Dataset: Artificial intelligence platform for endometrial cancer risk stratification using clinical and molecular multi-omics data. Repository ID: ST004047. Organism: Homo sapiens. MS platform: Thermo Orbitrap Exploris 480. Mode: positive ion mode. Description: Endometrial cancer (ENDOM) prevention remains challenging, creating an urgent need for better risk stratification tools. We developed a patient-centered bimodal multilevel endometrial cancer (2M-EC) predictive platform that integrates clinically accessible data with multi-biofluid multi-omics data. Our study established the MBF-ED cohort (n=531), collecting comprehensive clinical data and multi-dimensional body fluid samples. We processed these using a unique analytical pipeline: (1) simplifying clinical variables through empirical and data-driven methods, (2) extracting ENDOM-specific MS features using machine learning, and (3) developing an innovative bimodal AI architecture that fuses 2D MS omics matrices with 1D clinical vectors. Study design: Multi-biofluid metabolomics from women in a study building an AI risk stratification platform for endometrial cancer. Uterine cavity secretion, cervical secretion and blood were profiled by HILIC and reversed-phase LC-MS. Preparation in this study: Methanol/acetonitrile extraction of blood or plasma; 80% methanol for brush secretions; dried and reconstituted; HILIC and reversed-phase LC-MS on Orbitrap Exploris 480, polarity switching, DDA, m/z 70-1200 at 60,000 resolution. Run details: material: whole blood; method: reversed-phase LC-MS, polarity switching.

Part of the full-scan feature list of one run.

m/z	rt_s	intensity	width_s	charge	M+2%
107.967	648	1.6e6	4	-	-
346.021	648	1.3e6	6	-	-
625.006	648	1.0e6	4	-	-
889.530	648	9.1e5	5	-	-
426.992	648	9.1e5	4	-	-
812.543	648	7.9e5	8	-	-
603.024	649	1.7e6	5	-	-
573.949	649	1.2e6	5	-	-
368.004	649	8.3e5	6	-	-
482.360	649	5.9e5	4	-	-
646.988	649	5.8e5	3	-	-
508.003	649	5.5e6	6	-	-
546.353	649	5.2e6	4	1	-
544.338	649	4.2e6	3	1	-
758.569	649	4.0e6	5	1	-
84.081	649	3.2e6	15	-	-
760.584	649	2.7e6	13	-	-
780.553	649	2.6e6	13	-	-
551.967	649	2.0e6	6	-	-
459.248	649	1.8e6	3	-	-
828.551	649	1.7e6	6	1	-
359.044	649	1.5e6	6	-	-
254.983	649	8.7e5	9	-	-
595.930	649	6.9e5	4	-	-
482.324	649	6.1e5	3	-	-
529.985	650	3.9e6	6	-	-
542.322	650	3.0e6	3	-	-
337.062	650	2.3e6	8	-	-
494.324	650	9.8e5	5	-	-
282.279	650	8.6e5	5	-	-
568.340	650	6.5e5	3	-	-
164.921	651	1.6e6	7	-	-
80.050	651	1.3e6	19	-	-
381.026	651	7.9e5	5	-	-
428.037	651	6.5e5	10	-	-
268.999	652	5.5e6	17	1	-
154.120	652	5.2e6	10	1	-
118.086	652	2.7e6	3	-	-
389.972	652	2.0e6	5	-	-
80.948	652	1.2e6	3	-	-
244.954	652	1.2e6	2	-	-
305.157	652	7.0e5	14	-	-
433.005	652	5.5e5	16	-	-
120.102	652	5.3e5	3	-	-
349.183	652	5.0e5	4	-	-
600.468	652	4.3e5	4	-	-
186.995	653	4.9e6	15	-	-
168.136	653	4.7e5	8	-	-
228.984	654	1.1e6	8	-	-
315.068	655	1.2e6	3	-	-
164.930	655	9.6e5	8	-	-
128.954	655	8.1e5	7	-	-
337.049	655	7.2e5	3	-	-
138.089	655	7.1e5	16	-	-
359.031	655	4.9e5	2	-	-
90.091	655	3.1e6	10	-	-
371.000	656	1.3e6	7	-	-
82.537	656	8.3e5	2	-	-
392.981	656	6.1e5	7	-	-
353.027	656	6.0e5	6	-	-
331.045	657	9.2e5	6	-	-
288.992	657	6.6e5	8	-	-
79.018	658	2.3e6	3	-	-
165.051	658	2.1e6	21	1	17
329.007	658	1.2e6	13	1	17
184.082	659	3.6e6	13	1	16
247.004	659	3.1e6	19	1	16
90.526	659	2.8e6	3	-	-
183.012	659	4.2e5	15	-	-
82.537	659	2.6e6	10	-	-
103.132	659	2.4e6	4	-	-
304.970	659	1.2e6	13	-	-
364.978	659	8.0e5	11	1	-
282.014	659	7.8e5	25	-	-
165.001	659	4.2e5	13	-	-
341.001	660	6.5e5	23	-	-
301.045	660	5.9e5	12	-	-
202.093	660	4.4e5	8	-	-
199.039	660	4.2e5	8	-	-
200.060	661	3.4e6	11	1	-
158.049	661	3.0e6	11	1	-
198.989	661	3.0e6	21	-	-
322.990	661	1.7e6	32	1	18
404.993	661	1.1e6	16	1	16
112.979	661	9.7e5	13	-	-
99.531	661	7.3e5	21	-	-
462.959	661	7.1e5	13	-	-
177.080	661	5.9e5	15	-	-
508.990	661	5.6e5	13	-	-
319.055	661	5.0e5	23	1	-
316.002	661	4.4e5	10	-	-
222.005	661	4.3e5	9	-	-
338.968	661	5.9e6	29	1	-
181.029	661	3.5e6	11	1	-
297.991	661	1.8e6	11	-	-
502.974	661	1.3e6	15	1	-
176.023	661	1.1e6	37	-	-
117.022	661	1.1e6	56	-	-
317.022	661	6.8e5	11	-	-
219.091	661	5.3e5	13	-	-
496.957	661	5.2e5	18	-	-
175.064	661	4.5e5	11	-	-
248.066	661	4.3e5	7	-	-
486.997	661	4.3e5	13	-	-
544.962	661	4.2e5	13	-	-
420.971	662	3.3e6	16	1	-
90.526	662	3.2e6	12	-	-
190.012	662	9.8e5	9	-	-
426.988	662	9.5e5	16	-	-
356.978	662	6.9e5	20	-	-
360.958	662	6.9e5	21	-	-
330.969	662	6.7e5	11	-	-
280.954	662	5.5e5	13	-	-
155.013	663	1.0e6	31	-	-
143.995	663	7.6e5	32	-	-
192.008	663	4.6e5	7	-	-
103.132	663	1.7e6	6	-	-
345.989	663	6.5e5	17	1	-
584.977	663	4.6e5	13	-	-
362.957	663	4.3e5	11	-	-
88.023	664	1.1e6	7	-	-
300.024	664	5.6e5	31	-	-
70.013	665	2.9e6	8	-	-
199.001	665	8.8e5	17	-	-
139.988	665	4.4e5	16	-	-
113.986	665	9.3e5	9	-	-
99.512	666	8.8e5	25	-	-
90.091	669	1.1e6	23	-	-
86.097	673	1.9e6	5	-	-
83.536	673	4.5e5	35	-	-
157.046	673	4.4e5	42	-	-
262.015	673	4.2e5	42	-	-
90.526	675	3.2e6	4	-	-
71.029	675	2.0e6	11	-	-
81.521	675	1.0e6	24	-	-
70.013	676	4.8e6	11	-	-
82.537	676	2.9e6	19	-	-
79.520	677	5.3e5	52	-	-
83.038	677	4.6e5	11	-	-
74.060	678	1.3e6	28	-	-
97.991	679	2.2e6	31	-	-
338.001	679	4.3e5	44	-	-
71.029	682	2.0e6	6	-	-
88.023	683	2.5e6	15	-	-
70.013	685	5.5e6	11	-	-
90.526	685	2.6e6	8	-	-
71.029	685	2.2e6	5	-	-
82.537	687	2.1e6	6	-	-
80.050	688	9.8e5	7	-	-
104.992	691	2.9e6	13	-	-
70.013	692	5.3e6	15	-	-
90.526	693	1.9e6	9	-	-
80.050	695	1.0e6	5	-	-
71.029	696	1.9e6	6	-	-
88.023	699	1.8e6	20	-	-
80.050	702	1.0e6	9	-	-
104.992	704	2.7e6	11	-	-
74.060	710	7.4e5	5	-	-
